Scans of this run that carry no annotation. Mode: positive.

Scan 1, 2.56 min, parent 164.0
{[65.5, 173] [78.0, 148] [89.0, 352] [89.7, 204] [98.0, 457] [107.0, 556] [107.5, 290] [116.0, 321] [116.9, 117] [125.0, 1000] [125.5, 49] [134.0, 914] [134.9, 475] [143.0, 253] [144.0, 185] [145.0, 321] [145.8, 136]}

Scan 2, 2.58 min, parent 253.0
{[47.4, 163] [120.9, 180] [142.2, 159] [155.9, 156] [157.0, 176] [162.9, 186] [174.7, 153] [180.9, 207] [184.1, 156] [192.9, 247] [195.0, 159] [197.4, 156] [198.7, 200] [198.9, 1000] [200.9, 268] [204.9, 153] [208.9, 183] [216.9, 647] [222.9, 153] [234.9, 749] [236.9, 336] [252.9, 342]}

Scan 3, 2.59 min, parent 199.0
{[47.1, 382] [99.0, 360] [118.1, 529] [122.9, 294] [134.9, 1000] [138.9, 875] [140.9, 588] [143.9, 316] [153.0, 331] [157.0, 713] [157.1, 397] [157.8, 309] [158.0, 323] [161.0, 309] [162.9, 294] [174.9, 360] [175.0, 684] [177.0, 559] [177.0, 302] [183.9, 346] [186.9, 316] [188.1, 338]}

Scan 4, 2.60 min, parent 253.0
{[68.1, 243] [81.5, 217] [85.1, 234] [100.8, 217] [104.1, 212] [156.2, 257] [158.9, 239] [165.0, 234] [175.0, 226] [178.9, 301] [179.9, 217] [180.9, 858] [198.2, 279] [198.9, 1000] [199.9, 230] [208.9, 823] [216.9, 788] [224.4, 226] [234.9, 996] [235.9, 367] [236.0, 416] [253.0, 234]}

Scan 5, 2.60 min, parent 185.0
{[85.0, 143] [89.0, 156] [96.0, 165] [98.0, 433] [107.0, 399] [109.0, 178] [116.0, 168] [116.9, 165] [117.0, 221] [119.0, 165] [120.9, 146] [125.0, 417] [127.9, 153] [134.0, 1000] [134.9, 156] [143.0, 421] [153.0, 174] [157.0, 365] [159.0, 150] [164.5, 174] [173.5, 156] [175.0, 190]}

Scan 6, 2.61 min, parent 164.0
{[74.8, 408] [89.0, 112] [98.0, 582] [99.9, 173] [102.0, 521] [112.8, 428] [116.0, 623] [125.0, 521] [126.0, 500] [134.0, 510] [134.4, 224] [134.5, 163] [134.9, 1000] [135.0, 582] [136.9, 439] [140.3, 326] [141.1, 133] [143.0, 367] [155.0, 500] [156.5, 439] [164.1, 163] [164.2, 92]}

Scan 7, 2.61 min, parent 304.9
{[101.9, 282] [130.6, 444] [208.4, 402] [227.9, 539] [234.4, 273] [234.9, 308] [236.4, 444] [237.9, 461] [238.9, 547] [240.9, 479] [241.1, 299] [245.9, 291] [247.4, 547] [248.9, 359] [255.9, 436] [258.9, 393] [259.0, 367] [260.9, 393] [263.9, 1000] [281.9, 325] [291.9, 359] [299.9, 385]}

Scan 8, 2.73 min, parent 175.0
{[66.5, 228] [79.4, 233] [116.9, 176] [117.0, 290] [119.3, 233] [121.0, 508] [123.0, 218] [125.5, 295] [127.9, 238] [134.0, 228] [134.9, 192] [136.9, 176] [138.9, 663] [140.0, 316] [141.0, 259] [141.9, 218] [145.5, 176] [151.3, 244] [157.0, 907] [167.0, 285] [173.0, 233] [175.0, 1000]}

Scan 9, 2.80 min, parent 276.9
{[72.9, 395] [76.5, 504] [116.9, 358] [130.7, 358] [131.9, 413] [146.9, 486] [153.0, 367] [153.0, 349] [153.9, 330] [154.9, 431] [164.9, 358] [171.0, 440] [180.9, 550] [181.9, 459] [185.0, 367] [189.0, 358] [198.9, 330] [213.9, 569] [216.9, 1000] [230.9, 422] [234.9, 725] [236.0, 339]}

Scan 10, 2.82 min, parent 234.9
{[47.6, 386] [116.9, 407] [131.0, 343] [132.9, 322] [134.0, 343] [140.0, 322] [160.9, 322] [173.9, 336] [175.2, 329] [177.0, 357] [180.9, 564] [182.9, 600] [188.9, 329] [193.9, 329] [198.9, 314] [200.9, 329] [203.4, 357] [209.0, 336] [216.9, 886] [218.9, 550] [231.5, 407] [234.9, 1000]}

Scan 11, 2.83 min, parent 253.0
{[52.3, 230] [58.8, 291] [91.0, 326] [150.9, 209] [153.0, 209] [165.9, 199] [174.4, 316] [180.9, 566] [181.0, 306] [181.0, 224] [185.9, 260] [186.9, 245] [198.9, 1000] [199.9, 250] [200.9, 383] [208.9, 245] [216.9, 837] [217.9, 235] [218.9, 265] [234.9, 449] [236.0, 454] [253.0, 490]}

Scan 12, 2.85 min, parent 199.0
{[47.1, 324] [56.5, 331] [90.0, 245] [100.0, 238] [106.9, 252] [120.9, 292] [122.9, 265] [125.7, 278] [134.9, 271] [139.0, 715] [139.9, 245] [141.0, 477] [153.5, 292] [157.0, 907] [158.8, 285] [159.0, 563] [175.0, 1000] [175.0, 318] [176.0, 298] [177.0, 391] [179.0, 305] [193.0, 265]}

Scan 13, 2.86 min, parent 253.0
{[51.7, 225] [77.9, 194] [109.1, 209] [132.9, 229] [133.0, 182] [138.9, 171] [171.7, 178] [180.9, 337] [185.9, 209] [198.9, 601] [200.9, 225] [208.9, 190] [216.9, 202] [218.9, 287] [219.9, 171] [230.9, 217] [234.9, 1000] [235.9, 178] [236.9, 345] [239.9, 178] [252.9, 182] [253.0, 202]}

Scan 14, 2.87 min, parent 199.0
{[49.2, 226] [81.5, 261] [91.0, 230] [94.2, 234] [103.0, 234] [113.0, 270] [113.0, 212] [116.9, 332] [117.9, 265] [120.9, 248] [120.9, 203] [122.9, 314] [139.0, 442] [141.0, 1000] [151.0, 208] [157.0, 637] [159.0, 243] [169.0, 217] [171.0, 217] [175.0, 947] [177.0, 203] [195.0, 314]}

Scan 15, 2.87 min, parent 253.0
{[75.3, 283] [98.7, 236] [102.1, 212] [125.1, 245] [126.3, 212] [137.4, 217] [147.0, 231] [169.0, 260] [180.9, 212] [190.5, 269] [198.9, 882] [216.9, 693] [218.9, 222] [230.9, 316] [232.9, 203] [234.9, 1000] [235.9, 226] [236.0, 236] [236.9, 250] [236.9, 255] [237.0, 217] [252.9, 519]}

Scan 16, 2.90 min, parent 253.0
{[48.2, 210] [52.6, 214] [55.9, 210] [78.1, 250] [95.1, 210] [98.0, 232] [111.9, 237] [116.9, 223] [141.8, 232] [150.4, 210] [160.9, 219] [174.4, 259] [183.9, 420] [194.9, 268] [198.9, 567] [200.9, 312] [216.9, 669] [217.9, 210] [231.9, 210] [235.0, 1000] [235.9, 303] [237.0, 263]}

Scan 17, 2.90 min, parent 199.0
{[55.8, 199] [62.2, 185] [103.1, 250] [108.2, 236] [117.0, 481] [120.9, 259] [123.0, 208] [133.2, 208] [135.9, 259] [139.0, 463] [139.9, 366] [141.0, 269] [153.0, 194] [157.0, 486] [157.0, 352] [158.0, 375] [169.1, 227] [171.0, 259] [175.0, 1000] [176.0, 204] [177.0, 199] [177.5, 208]}

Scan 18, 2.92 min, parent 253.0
{[88.7, 241] [96.8, 231] [123.9, 250] [132.8, 212] [132.9, 250] [155.0, 241] [155.0, 283] [157.0, 236] [158.6, 212] [166.9, 260] [174.9, 264] [180.9, 226] [198.9, 727] [199.9, 420] [208.9, 231] [210.9, 250] [216.9, 585] [218.2, 264] [234.9, 1000] [236.9, 231] [237.9, 226] [253.0, 354]}

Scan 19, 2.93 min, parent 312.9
{[136.9, 295] [191.4, 281] [194.9, 353] [198.0, 317] [206.9, 360] [225.9, 324] [239.9, 338] [248.9, 324] [252.2, 302] [253.4, 302] [258.9, 511] [260.9, 288] [261.4, 425] [264.4, 295] [267.9, 302] [276.9, 763] [279.9, 374] [289.0, 374] [290.9, 532] [294.9, 396] [296.9, 1000] [312.9, 295]}

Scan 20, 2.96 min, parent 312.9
{[130.3, 335] [147.9, 205] [156.9, 199] [171.0, 205] [183.9, 292] [193.9, 242] [195.9, 248] [227.9, 292] [238.9, 248] [240.9, 311] [244.9, 323] [247.0, 236] [252.9, 329] [258.9, 1000] [263.9, 224] [272.9, 248] [276.9, 354] [277.9, 255] [278.9, 323] [286.9, 217] [294.9, 428] [304.9, 205]}

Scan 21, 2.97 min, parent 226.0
{[77.1, 609] [98.0, 402] [99.1, 348] [99.9, 391] [121.0, 1000] [122.0, 457] [123.0, 424] [135.1, 402] [139.0, 478] [148.9, 946] [152.9, 500] [157.0, 446] [163.9, 359] [164.0, 467] [164.0, 565] [167.0, 870] [175.0, 522] [178.9, 402] [179.1, 446] [180.9, 435] [186.9, 380] [191.9, 641]}

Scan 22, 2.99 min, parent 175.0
{[47.7, 258] [54.9, 196] [57.5, 191] [60.1, 249] [64.4, 249] [65.9, 163] [67.5, 196] [85.9, 196] [98.5, 206] [107.0, 258] [119.0, 215] [125.0, 479] [129.4, 172] [139.0, 1000] [140.0, 201] [141.0, 541] [149.8, 234] [150.0, 148] [155.0, 258] [157.0, 646] [159.0, 292] [175.0, 631]}

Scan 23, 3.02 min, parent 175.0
{[52.8, 303] [53.4, 262] [88.0, 262] [107.0, 310] [115.7, 327] [120.9, 411] [122.9, 292] [126.0, 286] [131.1, 244] [132.9, 274] [134.0, 333] [135.9, 256] [139.0, 494] [140.0, 351] [141.0, 322] [143.0, 375] [149.0, 244] [153.0, 339] [154.5, 250] [157.0, 786] [158.0, 280] [175.0, 1000]}

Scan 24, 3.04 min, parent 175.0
{[52.1, 167] [63.2, 163] [107.0, 215] [113.5, 183] [117.0, 232] [118.9, 191] [121.0, 191] [122.9, 187] [125.3, 150] [127.0, 195] [139.0, 333] [139.9, 150] [141.0, 171] [145.0, 211] [157.0, 598] [157.0, 154] [158.0, 228] [159.0, 171] [166.0, 232] [166.5, 195] [168.9, 179] [175.0, 1000]}

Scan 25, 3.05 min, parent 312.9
{[98.3, 161] [134.9, 239] [158.9, 181] [204.9, 249] [212.9, 332] [234.9, 283] [240.9, 298] [246.9, 210] [256.9, 200] [259.9, 166] [260.9, 249] [267.0, 205] [270.9, 171] [276.9, 1000] [283.9, 234] [286.9, 219] [294.5, 185] [294.9, 361] [296.9, 195] [300.9, 249] [306.9, 190] [312.9, 356]}

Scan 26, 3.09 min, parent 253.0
{[84.4, 245] [109.0, 255] [133.2, 275] [135.1, 250] [152.9, 357] [158.9, 235] [173.0, 316] [183.9, 235] [191.9, 250] [198.9, 929] [199.9, 235] [200.9, 260] [200.9, 240] [200.9, 286] [212.9, 311] [213.9, 265] [214.9, 260] [216.9, 627] [233.0, 255] [234.9, 1000] [236.0, 377] [252.9, 383]}

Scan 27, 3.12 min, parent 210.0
{[57.1, 419] [89.0, 342] [98.5, 361] [100.0, 258] [107.0, 348] [116.0, 503] [123.0, 245] [124.0, 368] [125.0, 606] [125.5, 368] [132.9, 355] [134.0, 1000] [135.9, 413] [136.9, 342] [143.0, 374] [145.9, 374] [157.0, 497] [171.0, 271] [177.0, 329] [182.9, 290] [193.0, 252] [194.0, 374]}

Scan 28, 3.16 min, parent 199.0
{[58.1, 189] [98.2, 189] [100.9, 198] [101.3, 207] [107.0, 226] [116.9, 203] [121.0, 198] [122.9, 364] [136.0, 189] [139.0, 862] [139.0, 221] [141.0, 290] [153.0, 184] [157.0, 1000] [158.0, 240] [159.0, 664] [160.9, 180] [175.0, 958] [177.0, 401] [177.0, 189] [190.0, 175] [194.9, 180]}

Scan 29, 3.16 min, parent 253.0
{[74.0, 179] [98.0, 226] [134.7, 218] [172.1, 171] [177.9, 226] [180.9, 423] [185.9, 184] [191.9, 261] [194.9, 171] [198.9, 1000] [199.0, 235] [199.9, 218] [200.9, 265] [200.9, 235] [205.9, 209] [209.1, 192] [216.5, 248] [216.9, 590] [217.9, 214] [234.9, 714] [236.9, 256] [253.0, 184]}

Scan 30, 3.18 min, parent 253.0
{[101.0, 141] [111.0, 143] [112.3, 164] [116.9, 149] [140.6, 135] [145.9, 162] [164.9, 159] [167.6, 138] [172.6, 143] [176.9, 135] [180.9, 186] [194.9, 151] [198.9, 1000] [203.9, 151] [206.8, 159] [208.9, 233] [212.7, 138] [216.9, 812] [223.9, 135] [234.9, 451] [242.9, 138] [252.9, 178]}

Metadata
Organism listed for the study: Actinomyces
Instrument: maXis
Dataset: ICBG Stuffs Upload
